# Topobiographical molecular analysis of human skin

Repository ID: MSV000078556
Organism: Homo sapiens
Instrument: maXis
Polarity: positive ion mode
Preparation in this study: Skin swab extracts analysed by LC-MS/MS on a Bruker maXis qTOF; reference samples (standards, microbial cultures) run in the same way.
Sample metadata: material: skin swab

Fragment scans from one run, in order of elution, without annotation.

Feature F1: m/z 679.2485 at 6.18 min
(365.1357, 1000);(337.1039, 441);(366.1387, 258);(338.1078, 98);(337.2007, 58);(367.2448, 58);(367.1444, 51);(105.0338, 45);(339.1194, 32)

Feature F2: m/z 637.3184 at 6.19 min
(637.3179, 1000);(365.1359, 419);(337.2091, 296);(184.0695, 229);(337.1021, 183);(163.0735, 126);(319.1839, 126);(634.3803, 120);(635.3463, 116);(284.1278, 100);(366.1371, 100);(367.2358, 96);(355.2068, 93);(509.2136, 93);(298.2821, 90);(223.1040, 86);(271.1692, 86);(279.2262, 83);(343.1430, 83);(370.1676, 83);(604.4084, 83);(635.4465, 83)

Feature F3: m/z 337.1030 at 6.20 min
(337.1038, 1000);(335.1228, 125);(109.1006, 51);(217.1867, 37);(225.1696, 37);(120.0812, 34);(168.9831, 34);(218.0901, 33);(251.1060, 33);(313.2036, 33);(111.1163, 31);(334.3283, 31);(105.0032, 29);(212.0925, 29);(110.9734, 28);(317.2046, 28);(335.4052, 28);(125.1309, 27);(135.1193, 27);(153.0688, 27);(229.1097, 27);(145.1025, 25)

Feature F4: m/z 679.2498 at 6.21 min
(365.1354, 1000);(337.1035, 251);(366.1391, 231);(367.1406, 107);(338.1073, 82);(368.1419, 33)

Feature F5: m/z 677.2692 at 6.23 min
(365.1353, 1000);(337.1037, 428);(366.1389, 192);(338.1075, 112);(163.0742, 59);(402.2173, 32);(367.2454, 31)

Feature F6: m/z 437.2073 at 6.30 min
(437.2094, 1000);(297.0641, 183);(435.1757, 148);(307.1363, 117);(253.0725, 110);(265.0728, 110);(279.0583, 106);(177.0891, 101);(178.0923, 81);(353.1271, 81);(247.0636, 77);(271.0867, 68);(296.1120, 68);(222.9911, 66);(235.0648, 66);(288.1194, 66);(161.9962, 64);(223.1247, 64);(261.0433, 64);(195.0177, 62);(123.9394, 59);(298.1091, 59)

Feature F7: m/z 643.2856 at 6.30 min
(365.1348, 1000);(366.1379, 202);(367.2439, 128);(367.1409, 51);(368.2453, 34)

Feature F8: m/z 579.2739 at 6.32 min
(301.1396, 1000);(371.2433, 880);(415.2285, 747);(227.1264, 672);(397.2206, 647);(541.3346, 610);(398.2229, 270);(542.3453, 270);(125.0944, 261);(97.1025, 249);(416.2314, 237);(105.0399, 191);(302.1426, 178);(338.1071, 166);(373.2469, 166);(149.0154, 162);(228.1308, 162);(279.2295, 133);(577.3378, 133);(227.0590, 129);(271.8177, 129);(127.1135, 125)

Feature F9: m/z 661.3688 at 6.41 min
(365.1344, 1000);(366.1382, 214);(367.2456, 208);(184.0737, 97);(368.2466, 85);(367.1821, 52);(319.2239, 51);(659.4880, 46);(467.2999, 40);(367.1392, 38);(641.4760, 37);(212.1561, 32);(643.4094, 31)

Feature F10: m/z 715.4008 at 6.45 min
(455.3730, 1000);(456.3788, 279);(375.2484, 147);(713.4946, 97);(385.2395, 86);(376.2557, 83);(457.3733, 81);(679.4394, 81);(375.2184, 79);(227.1245, 77);(261.1022, 77);(495.3077, 75);(527.3077, 73);(420.2094, 70);(440.7251, 70);(697.4103, 70);(493.8531, 68);(184.0756, 64);(699.4227, 64);(712.4881, 64);(139.1091, 59);(513.3311, 59)

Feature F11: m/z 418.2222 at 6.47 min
(163.0748, 1000);(105.0327, 375);(164.0789, 213);(272.1597, 87);(209.1121, 61);(106.0386, 50);(400.0871, 44);(118.1068, 41);(281.2562, 40);(227.0319, 38);(229.1457, 38);(311.2572, 38);(401.1962, 38);(418.2228, 38);(122.0818, 36);(280.1603, 36);(409.7103, 36);(416.3019, 36);(189.1625, 35);(215.0181, 35);(127.0754, 33);(181.0430, 33)

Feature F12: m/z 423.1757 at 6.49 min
(423.1771, 1000);(349.1646, 150);(133.0866, 143);(178.0901, 143);(177.0873, 125);(420.2745, 125);(221.1348, 95);(261.1150, 95);(263.1622, 95);(312.0610, 95);(163.0725, 92);(155.1048, 88);(209.1494, 88);(288.1666, 88);(105.0326, 84);(135.1121, 84);(249.0655, 84);(355.2200, 84);(185.0940, 81);(317.0716, 81);(317.9572, 81);(353.2180, 81)

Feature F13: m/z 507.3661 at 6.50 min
(507.3653, 1000);(498.8540, 409);(505.8627, 361);(499.3569, 221);(501.3305, 182);(505.3444, 140);(415.2626, 134);(177.1111, 120);(133.0839, 115);(339.2889, 109);(497.3408, 109);(265.1603, 101);(501.8397, 101);(227.2374, 95);(227.1849, 92);(491.3735, 90);(417.7395, 87);(336.8707, 81);(365.8161, 78);(395.2190, 78);(417.2374, 78);(111.0425, 76)

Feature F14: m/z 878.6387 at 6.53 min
(878.6401, 1000);(861.6156, 112);(108.9055, 44);(133.0863, 39);(862.6080, 38);(441.2636, 32);(579.3248, 30);(825.5566, 29);(662.1425, 28);(784.4608, 28);(859.5015, 28);(221.1473, 27);(343.1967, 27);(179.1034, 26);(645.3779, 25);(875.5276, 25);(117.0892, 24);(135.0844, 24);(253.1579, 24);(406.2402, 24);(723.6929, 24);(241.0795, 24)

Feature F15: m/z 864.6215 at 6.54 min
(864.6253, 1000);(847.6071, 165);(133.0866, 154);(862.6182, 107);(861.6149, 96);(862.5474, 83);(139.0786, 77);(227.1319, 74);(549.2672, 74);(151.0243, 72);(177.1101, 72);(271.1529, 72);(848.5895, 72);(161.1167, 69);(213.1186, 69);(334.0847, 69);(335.7037, 69);(529.3365, 69);(568.3237, 69);(131.0868, 66);(144.9828, 66);(461.9219, 66)

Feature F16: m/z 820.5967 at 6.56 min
(820.6016, 1000);(803.5510, 152);(818.5831, 138);(131.0710, 118);(257.2423, 96);(817.5939, 96);(133.0852, 87);(773.5520, 87);(818.4529, 87);(626.3681, 85);(803.5854, 82);(817.4860, 82);(446.2686, 76);(693.3560, 76);(122.0763, 73);(337.1065, 73);(565.2616, 73);(405.2296, 70);(163.0760, 68);(184.0704, 68);(239.1203, 68);(498.2236, 68)

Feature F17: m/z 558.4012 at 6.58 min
(558.4035, 1000);(549.8900, 250);(550.3964, 212);(552.3760, 114);(552.8687, 109);(133.0862, 108);(245.1381, 96);(163.0732, 80);(177.1122, 72);(227.1289, 68);(525.3689, 65);(507.3623, 60);(550.8928, 60);(553.3787, 44);(556.3574, 43);(555.3366, 42);(261.1094, 41);(375.1904, 41);(458.7886, 41);(556.4397, 41);(524.3796, 39);(523.3569, 38)

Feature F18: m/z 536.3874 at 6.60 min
(536.3909, 1000);(527.8741, 320);(528.3776, 201);(133.0854, 154);(530.3504, 147);(528.8803, 134);(530.8578, 116);(437.2796, 99);(533.3944, 78);(428.2549, 66);(436.7743, 64);(127.1471, 47);(529.3768, 44);(261.1095, 41);(506.3718, 40);(508.3361, 40);(289.1652, 39);(531.3534, 39);(533.3420, 39);(521.3514, 38);(505.8636, 36);(315.2899, 33)

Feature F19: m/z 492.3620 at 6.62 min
(492.3621, 1000);(483.8487, 866);(484.3512, 515);(486.3267, 280);(392.7493, 205);(486.8278, 175);(393.2515, 159);(395.2223, 141);(484.8512, 121);(485.3572, 83);(133.0852, 81);(395.7253, 77);(384.2324, 73);(475.3442, 63);(102.0669, 52);(141.1661, 50);(464.8108, 50);(484.1635, 47);(177.1121, 46);(283.1734, 45);(487.3373, 45);(474.3341, 43)

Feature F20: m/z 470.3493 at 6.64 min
(468.3877, 1000);(451.3615, 681);(461.8359, 587);(470.3505, 481);(462.3369, 352);(464.3135, 250);(370.7343, 205);(452.3639, 176);(462.8384, 152);(464.8156, 147);(362.2215, 142);(373.2116, 103);(133.0856, 89);(177.1108, 83);(465.3141, 63);(371.2369, 61);(362.7207, 37);(373.7129, 36);(283.1764, 35);(243.1508, 33);(276.1484, 33);(467.8074, 32)

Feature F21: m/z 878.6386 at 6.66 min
(878.6412, 1000);(861.6143, 53);(862.6139, 44);(221.1394, 32);(177.1100, 28);(133.0838, 25);(89.0592, 19);(137.0905, 18);(859.5021, 17);(315.2907, 16);(483.3021, 16);(529.3194, 15);(863.6306, 15);(672.8057, 15);(876.6235, 15);(223.1544, 14);(239.1464, 14);(161.1178, 14);(309.1913, 14);(202.1221, 13);(227.1289, 13);(654.0283, 13)

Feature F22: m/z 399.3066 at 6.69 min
(399.3070, 1000);(177.0905, 233);(105.0323, 136);(228.1330, 127);(201.1122, 118);(273.1695, 64);(111.0451, 61);(128.0807, 39);(202.1151, 37);(274.1685, 34);(183.1030, 31);(133.0838, 26);(328.1948, 22);(123.0409, 21);(129.0533, 21);(397.2965, 21);(101.0561, 20);(105.0724, 15);(129.0865, 15);(151.0779, 15);(219.1746, 15);(166.0880, 15)

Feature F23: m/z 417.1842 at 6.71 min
(417.1840, 1000);(257.0684, 159);(105.0317, 125);(275.0797, 123);(177.0895, 118);(385.1174, 65);(318.1931, 55);(183.0997, 37);(259.0842, 34);(229.0920, 33);(201.1139, 32);(111.0440, 30);(258.0705, 29);(155.1033, 28);(239.1463, 27);(379.1021, 27);(239.0569, 25);(276.0842, 25);(123.0420, 24);(273.1660, 24);(329.1263, 22);(329.1854, 22)

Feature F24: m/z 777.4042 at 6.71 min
(777.4052, 1000);(177.0899, 483);(377.1965, 420);(105.0327, 265);(183.0988, 227);(775.5694, 198);(133.0857, 181);(774.5579, 172);(183.2078, 151);(745.4504, 134);(773.5610, 122);(516.2583, 113);(175.0951, 109);(578.2985, 109);(274.1596, 105);(505.7510, 105);(105.0724, 101);(129.0533, 101);(181.1927, 101);(341.1678, 101);(426.6689, 101);(610.1093, 101)

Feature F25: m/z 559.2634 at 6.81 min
(177.0903, 1000);(105.0332, 241);(377.1952, 130);(178.0938, 94);(365.1976, 60);(179.0936, 48);(106.0356, 40);(378.1980, 38);(123.0432, 35);(523.3588, 31)

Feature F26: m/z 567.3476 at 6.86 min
(553.4300, 1000);(371.2265, 298);(554.4307, 222);(567.3495, 160);(177.1126, 133);(315.2859, 125);(221.1380, 104);(133.0848, 103);(271.2601, 95);(265.1639, 57);(183.2095, 55)

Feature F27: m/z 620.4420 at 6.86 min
(620.4412, 1000);(166.0930, 80);(617.4918, 64);(617.2846, 60);(381.2625, 55);(365.1375, 49);(417.2543, 49);(105.0324, 42);(163.0760, 41);(152.1084, 37);(366.1529, 37);(278.0974, 35);(600.4568, 35);(104.0762, 34);(533.5756, 34);(119.0896, 33);(377.2734, 33);(133.0851, 32);(165.1234, 32);(417.3081, 32);(479.2671, 32);(129.0890, 30)

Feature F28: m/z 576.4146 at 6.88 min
(576.4148, 1000);(365.1305, 69);(414.3745, 52);(337.1026, 48);(573.4675, 48);(144.0743, 45);(255.1543, 43);(413.3736, 43);(338.1085, 42);(451.2431, 42);(208.1354, 40);(199.1200, 39);(257.1494, 39);(105.0377, 38);(556.4409, 38);(272.8179, 36);(275.1257, 35);(350.9644, 35);(366.1386, 35);(570.0447, 35);(133.0836, 33);(176.1251, 33)

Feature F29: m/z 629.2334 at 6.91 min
(629.2357, 1000);(261.1108, 62);(337.0999, 43);(105.0347, 42);(612.4627, 40);(164.0777, 36);(458.2845, 33);(595.4035, 33);(421.2054, 32);(507.1878, 32);(384.7559, 30);(611.4758, 29);(121.0636, 28);(195.1177, 27);(261.1537, 27);(433.3687, 27);(564.3544, 27);(133.1038, 26);(157.0496, 26);(255.1643, 26);(472.3551, 26);(122.0807, 25)

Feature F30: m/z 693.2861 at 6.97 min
(693.2855, 1000);(184.0716, 224);(149.0570, 108);(177.0899, 99);(105.0340, 83);(690.4291, 83);(365.1360, 81);(227.1310, 76);(337.1059, 76);(691.2949, 74);(528.7878, 71);(666.3237, 71);(381.1148, 69);(675.4641, 67);(150.0611, 62);(691.4338, 62);(183.0996, 60);(503.8662, 60);(211.0976, 58);(473.2930, 58);(517.3388, 58);(111.0425, 55)

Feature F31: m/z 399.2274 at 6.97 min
(177.0906, 1000);(105.0322, 509);(178.0908, 266);(337.1020, 99);(399.2258, 97);(177.0368, 73);(397.3876, 68);(145.1049, 63);(165.0929, 63);(261.1787, 63);(271.0774, 63);(97.0672, 60);(265.1397, 60);(184.1216, 57);(201.1087, 57);(215.1318, 57);(123.1197, 52);(173.1225, 52);(227.0559, 52);(237.2088, 52);(270.1910, 52);(331.3323, 52)

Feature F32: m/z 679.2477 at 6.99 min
(365.1346, 1000);(337.1024, 542);(366.1376, 214);(338.1095, 199);(663.4457, 63);(675.9825, 63);(677.4727, 49);(367.1386, 48);(669.9586, 47);(339.1064, 46);(133.0852, 42);(675.4730, 36);(669.4443, 35);(435.3323, 34);(227.1319, 33);(493.3535, 33);(365.2408, 32);(135.1144, 31);(419.3334, 31);(676.4746, 31)

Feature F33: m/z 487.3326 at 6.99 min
(469.3274, 1000);(470.3352, 294);(485.3347, 191);(423.3218, 178);(315.1863, 174);(105.0337, 170);(341.2630, 170);(202.1320, 162);(137.1339, 158);(382.3143, 149);(441.3282, 149);(215.1842, 133);(129.0539, 129);(342.2690, 120);(467.3171, 112);(237.1658, 108);(311.2385, 108);(229.1908, 104);(271.1788, 104);(147.0608, 100);(183.1166, 100);(191.1033, 100)

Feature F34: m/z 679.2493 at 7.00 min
(365.1346, 1000);(337.1025, 549);(366.1351, 323);(338.1070, 97);(133.0853, 85);(675.9708, 85);(676.4964, 62);(339.1558, 49);(660.4379, 48);(199.1454, 41);(384.2136, 38);(327.2065, 37);(677.3721, 37);(367.1464, 36);(471.3656, 36);(677.4235, 35);(663.4462, 32);(677.4695, 32);(259.2036, 31);(262.2244, 31);(346.2875, 31);(669.4428, 31)

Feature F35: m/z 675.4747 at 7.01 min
(365.1340, 1000);(337.1033, 409);(675.4715, 268);(366.1419, 144);(163.0752, 86);(666.9591, 53);(338.1076, 49);(641.4843, 47);(672.4524, 45);(133.0863, 43);(391.2995, 43);(315.1177, 42);(335.1808, 42);(469.3176, 42);(673.4054, 39);(99.0456, 37);(468.8698, 36);(657.4515, 36);(268.1308, 35);(673.3117, 35);(639.4379, 33);(662.8738, 33)

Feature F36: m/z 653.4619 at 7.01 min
(337.1033, 1000);(653.4623, 812);(338.1068, 438);(365.1332, 252);(133.0843, 160);(483.3676, 81);(644.9388, 74);(339.1110, 70);(651.4365, 63);(575.4171, 56);(651.3755, 55);(143.1072, 51);(481.3020, 51);(227.1236, 49);(275.2601, 49);(477.3584, 49);(317.1917, 48);(223.1275, 46);(302.1801, 46);(650.9756, 46);(651.5439, 46);(122.0806, 44)

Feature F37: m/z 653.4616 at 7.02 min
(337.1034, 1000);(338.1074, 264);(365.1359, 207);(653.4583, 188);(483.3613, 152);(311.2503, 72);(575.4168, 62);(201.1106, 58);(177.1109, 56);(339.1160, 52);(644.9415, 52);(133.0832, 51);(570.4710, 51);(484.3769, 49);(571.4449, 49);(241.1174, 43);(570.4409, 43);(144.0769, 42);(434.5156, 40);(221.1432, 39);(623.4289, 39);(187.1200, 38)

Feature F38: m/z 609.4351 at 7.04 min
(609.4351, 1000);(163.0753, 331);(395.3647, 231);(600.9283, 155);(531.3844, 142);(221.1148, 125);(133.0858, 99);(164.0775, 68);(222.1192, 68);(601.9210, 67);(601.4336, 63);(102.0680, 61);(396.3700, 56);(607.3447, 48);(603.4106, 47);(105.0344, 46);(178.1124, 46);(155.0925, 40);(469.1646, 38);(607.4066, 38);(491.2500, 37);(516.8236, 37)

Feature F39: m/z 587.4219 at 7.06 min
(587.4240, 1000);(578.9086, 160);(579.4128, 86);(133.0874, 77);(177.1100, 69);(579.9164, 59);(581.3824, 53);(137.1348, 35);(585.4564, 28);(329.3066, 27);(396.3064, 27);(111.0736, 25);(113.0628, 25);(135.1191, 25);(311.2534, 25);(580.4224, 24);(282.1974, 23);(301.2618, 23);(551.3895, 23);(556.9026, 23);(574.3019, 23);(243.1522, 22)

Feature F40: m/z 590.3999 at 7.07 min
(587.4229, 1000);(590.4017, 792);(587.9240, 764);(588.4232, 336);(578.9080, 222);(579.9093, 139);(588.3273, 123);(481.1639, 121);(581.3935, 113);(133.0844, 109);(579.4138, 106);(581.8917, 102);(337.1082, 99);(281.1396, 92);(285.2716, 92);(588.3597, 92);(587.3526, 85);(197.1279, 83);(464.2409, 80);(494.3083, 80);(289.1623, 73);(144.0782, 71)

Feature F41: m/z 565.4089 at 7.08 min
(565.4095, 1000);(556.8962, 168);(557.3985, 158);(557.8992, 71);(133.0855, 59);(559.8759, 45);(559.3715, 41);(563.3507, 27);(401.2095, 23);(117.0961, 22);(124.0824, 22);(201.1102, 22);(365.1367, 21);(311.2555, 19);(517.3435, 18);(221.1336, 17);(329.3029, 17);(177.1105, 17);(558.3936, 17);(469.3448, 16);(560.3821, 16);(168.1081, 16)

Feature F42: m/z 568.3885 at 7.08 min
(568.3903, 1000);(565.9135, 878);(565.4106, 834);(566.4149, 612);(557.3989, 314);(556.8978, 216);(559.3784, 174);(177.1133, 142);(557.9044, 129);(133.0860, 114);(102.0660, 84);(305.7541, 75);(559.8798, 69);(285.2774, 65);(377.2095, 64);(566.3612, 64);(457.3147, 60);(365.1371, 57);(221.1374, 55);(124.0790, 53);(383.2859, 53);(131.0687, 52)

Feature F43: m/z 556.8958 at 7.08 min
(556.8975, 1000);(133.0822, 333);(554.3703, 226);(177.1111, 202);(179.1035, 181);(261.1023, 165);(459.2897, 156);(555.3588, 156);(227.1243, 140);(450.2730, 128);(199.1232, 123);(168.1030, 115);(512.3542, 115);(155.0974, 111);(467.7903, 111);(554.8529, 111);(323.2436, 107);(349.7928, 107);(393.7973, 107);(459.7882, 107);(489.3174, 107);(549.3979, 107)

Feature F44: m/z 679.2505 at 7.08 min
(365.1349, 1000);(337.1028, 544);(366.1390, 212);(338.1070, 130);(677.4737, 61);(677.4150, 52);(367.1441, 50)

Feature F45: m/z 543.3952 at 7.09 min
(543.3961, 1000);(534.8871, 388);(535.3858, 270);(537.3561, 198);(133.0849, 155);(537.8604, 77);(177.1115, 75);(535.8888, 70);(131.0703, 49);(337.1071, 49);(540.3978, 48);(134.0895, 44);(327.7617, 41);(428.2559, 41);(371.7797, 40);(439.7559, 40);(285.2778, 34);(501.7845, 33);(541.4058, 33);(437.2938, 30);(333.1734, 29);(377.2100, 29)

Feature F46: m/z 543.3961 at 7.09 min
(543.3965, 1000);(534.8837, 399);(535.3851, 161);(537.3636, 100);(535.8864, 97);(133.0865, 74);(537.8634, 62);(177.1118, 52);(536.3842, 40);(436.7747, 37);(337.1007, 33);(540.4432, 29);(349.7740, 28);(117.0894, 25);(285.2783, 25);(296.1866, 24);(428.2633, 24);(102.0663, 22);(541.3900, 22);(107.0833, 22);(525.3773, 21);(527.3773, 21)

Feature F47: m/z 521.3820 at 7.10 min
(521.3835, 1000);(513.3683, 467);(512.8713, 415);(515.3478, 231);(513.8743, 163);(515.8492, 118);(133.0857, 89);(414.7636, 62);(177.0913, 60);(514.3748, 60);(317.7025, 50);(333.1874, 49);(481.2573, 46);(283.1711, 45);(504.3468, 43);(177.1101, 39);(417.7500, 37);(483.3661, 34);(503.3399, 32);(287.1888, 31);(295.6941, 31);(519.3627, 31)

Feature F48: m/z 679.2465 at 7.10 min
(365.1354, 1000);(337.1045, 571);(366.1376, 294);(338.1064, 187);(677.4190, 79);(367.1378, 44);(453.3454, 41);(677.4808, 32);(377.1928, 31)

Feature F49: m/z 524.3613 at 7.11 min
(524.3631, 1000);(521.8849, 807);(521.3845, 747);(512.8718, 520);(513.3721, 409);(522.3877, 347);(515.3467, 324);(515.8472, 246);(133.0854, 195);(513.8745, 175);(177.1101, 165);(521.2170, 124);(516.3477, 121);(102.0680, 99);(406.2460, 83);(166.0907, 76);(333.1907, 70);(522.2205, 68);(414.7580, 55);(285.2809, 54);(491.3631, 54);(199.0924, 50)

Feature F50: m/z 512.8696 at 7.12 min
(512.8732, 1000);(406.2444, 365);(177.0909, 333);(504.3633, 285);(133.0864, 241);(511.2884, 213);(502.3312, 161);(221.1382, 153);(285.2786, 153);(414.7562, 153);(295.6976, 141);(509.8309, 137);(504.8718, 129);(289.1599, 120);(212.1331, 112);(243.1526, 112);(290.1649, 108);(326.1634, 108);(374.2679, 108);(473.3077, 108);(496.3636, 108);(499.2347, 108)

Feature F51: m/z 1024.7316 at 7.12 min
(1024.7362, 1000);(365.1424, 105);(133.0862, 96);(581.3655, 85);(660.3996, 80);(856.0521, 74);(870.2339, 72);(224.0315, 69);(225.1070, 69);(169.1175, 66);(171.1012, 66);(185.0941, 66);(313.2796, 66);(833.9700, 66);(1016.0686, 66);(134.0996, 63);(227.0710, 63);(252.9999, 63);(275.2044, 63);(427.2123, 63);(436.2499, 63);(507.4027, 63)

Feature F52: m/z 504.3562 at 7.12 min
(501.8481, 1000);(502.3510, 539);(493.3358, 522);(493.8396, 287);(502.8538, 213);(254.1415, 99);(494.3392, 95);(501.3290, 86);(465.3335, 82);(265.1628, 78);(421.1913, 65);(333.1902, 58);(395.7279, 57);(243.1479, 54);(413.2846, 52);(199.1213, 50);(285.2919, 50);(502.7944, 48);(133.0911, 46);(501.3747, 46);(422.1926, 45);(177.1135, 41)

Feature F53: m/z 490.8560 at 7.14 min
(490.8585, 1000);(482.3493, 232);(489.3441, 217);(392.7461, 185);(275.2209, 169);(185.0848, 154);(393.2404, 154);(333.1943, 150);(479.3065, 150);(482.8462, 150);(472.3669, 146);(384.2361, 138);(395.2257, 138);(211.1284, 134);(133.0895, 126);(199.1261, 126);(307.2582, 126);(254.1524, 122);(329.2963, 122);(381.2038, 118);(489.3043, 118);(471.3447, 114)

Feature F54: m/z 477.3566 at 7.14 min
(468.8448, 1000);(477.3578, 729);(469.3438, 417);(471.3235, 312);(469.8452, 254);(471.8230, 154);(472.3299, 129);(133.0851, 125);(470.3499, 77);(370.7362, 69);(254.1404, 66);(134.0864, 63);(362.2241, 62);(177.1128, 58);(373.2120, 53);(232.1300, 49);(287.1789, 48);(199.1261, 44);(295.6893, 42);(329.3076, 41);(377.2206, 39);(425.3185, 39)

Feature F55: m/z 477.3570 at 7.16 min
(468.8429, 1000);(477.3559, 719);(469.3459, 430);(471.3210, 338);(469.8462, 263);(471.8246, 151);(472.3348, 121);(370.7359, 90);(371.2358, 84);(177.1104, 82);(362.2169, 76);(373.2030, 67);(460.3369, 66);(340.1994, 62);(470.3429, 61);(133.0876, 57);(89.0612, 54);(475.3784, 54);(327.7647, 52);(317.7057, 44);(265.1648, 43);(307.1671, 39)

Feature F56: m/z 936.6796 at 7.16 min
(936.6824, 1000);(920.6600, 44);(919.6591, 42);(179.1461, 40);(353.2147, 40);(143.0931, 37);(119.0508, 36);(228.1298, 33);(233.1296, 33);(279.0602, 33);(517.7399, 33);(593.0192, 33);(211.1411, 31);(355.2802, 31);(752.6008, 31);(265.1609, 30);(345.1530, 30);(377.1732, 30);(385.2202, 30);(433.8490, 30);(532.6032, 30);(757.3589, 30)

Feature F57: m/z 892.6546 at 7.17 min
(892.6554, 1000);(875.6248, 55);(876.6356, 34);(889.4534, 31);(133.0833, 28);(265.1617, 23);(177.1138, 22);(221.1385, 18);(877.6390, 17);(411.2188, 14);(857.0994, 14);(175.0926, 13);(875.1143, 13);(890.5339, 13);(385.1772, 13);(886.5258, 13);(890.4548, 13);(177.0924, 12);(721.5663, 12);(104.1149, 12);(205.0782, 12);(682.0581, 12)

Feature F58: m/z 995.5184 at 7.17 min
(177.0904, 1000);(201.1119, 578);(377.1932, 558);(977.5104, 494);(273.1685, 477);(105.0326, 374);(111.0430, 370);(577.2991, 348);(401.2164, 346);(601.3254, 339);(129.0535, 330);(473.2724, 326);(673.3732, 276);(578.3068, 249);(801.4334, 228);(255.1584, 223);(178.0952, 215);(978.5187, 204);(378.1982, 186);(995.5171, 171);(777.4067, 155);(802.4330, 151)

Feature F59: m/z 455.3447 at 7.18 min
(446.8315, 1000);(449.3094, 690);(455.3454, 518);(447.3290, 331);(449.8085, 234);(351.1927, 174);(340.2062, 163);(447.8363, 152);(325.2869, 134);(133.0847, 118);(348.7178, 105);(221.1340, 87);(438.3243, 86);(333.1863, 79);(177.1110, 68);(188.0977, 68);(340.7085, 65);(421.3474, 65);(102.0667, 55);(285.2711, 55);(295.6930, 55);(439.3422, 55)

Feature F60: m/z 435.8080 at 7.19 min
(427.2947, 1000);(435.8086, 594);(424.8179, 549);(427.7964, 340);(425.3187, 337);(329.1840, 300);(318.1946, 288);(425.8138, 203);(326.7061, 200);(254.1427, 163);(433.3280, 163);(428.2985, 156);(251.0444, 153);(416.8106, 144);(133.0860, 120);(416.3123, 109);(329.6920, 99);(210.1138, 92);(326.7631, 73);(409.1771, 73);(415.2572, 73);(315.6642, 71)

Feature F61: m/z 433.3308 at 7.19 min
(424.8184, 1000);(427.2958, 986);(425.3180, 422);(433.3311, 381);(427.7969, 362);(318.1944, 358);(425.8157, 273);(329.1875, 232);(133.0867, 220);(326.7076, 142);(428.2925, 128);(285.2772, 126);(232.1277, 119);(416.3083, 117);(307.1705, 103);(417.3018, 99);(318.6935, 92);(327.7572, 83);(415.2550, 83);(295.1951, 76);(280.2469, 67);(431.3192, 67)

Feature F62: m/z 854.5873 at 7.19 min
(854.5890, 1000);(177.0890, 157);(315.1841, 140);(850.6415, 126);(105.0334, 90);(851.6380, 80);(377.1917, 76);(201.1121, 72);(851.5322, 72);(577.2990, 70);(115.0765, 69);(515.2828, 57);(837.4357, 52);(137.0925, 50);(111.0427, 46);(183.1020, 45);(129.0545, 41);(516.2828, 38);(852.6219, 37);(839.5076, 34);(525.2689, 33);(683.3273, 33)

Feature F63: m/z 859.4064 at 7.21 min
(859.4095, 1000);(177.0908, 165);(105.0328, 119);(115.0741, 95);(856.4681, 77);(599.2820, 67);(855.4623, 67);(111.0425, 63);(538.2700, 63);(183.1006, 61);(283.1080, 61);(545.2346, 61);(163.0683, 59);(255.1569, 50);(855.5437, 47);(546.2475, 45);(493.2569, 43);(537.2634, 43);(537.8096, 43);(738.3628, 43);(109.1015, 42);(277.1437, 42)
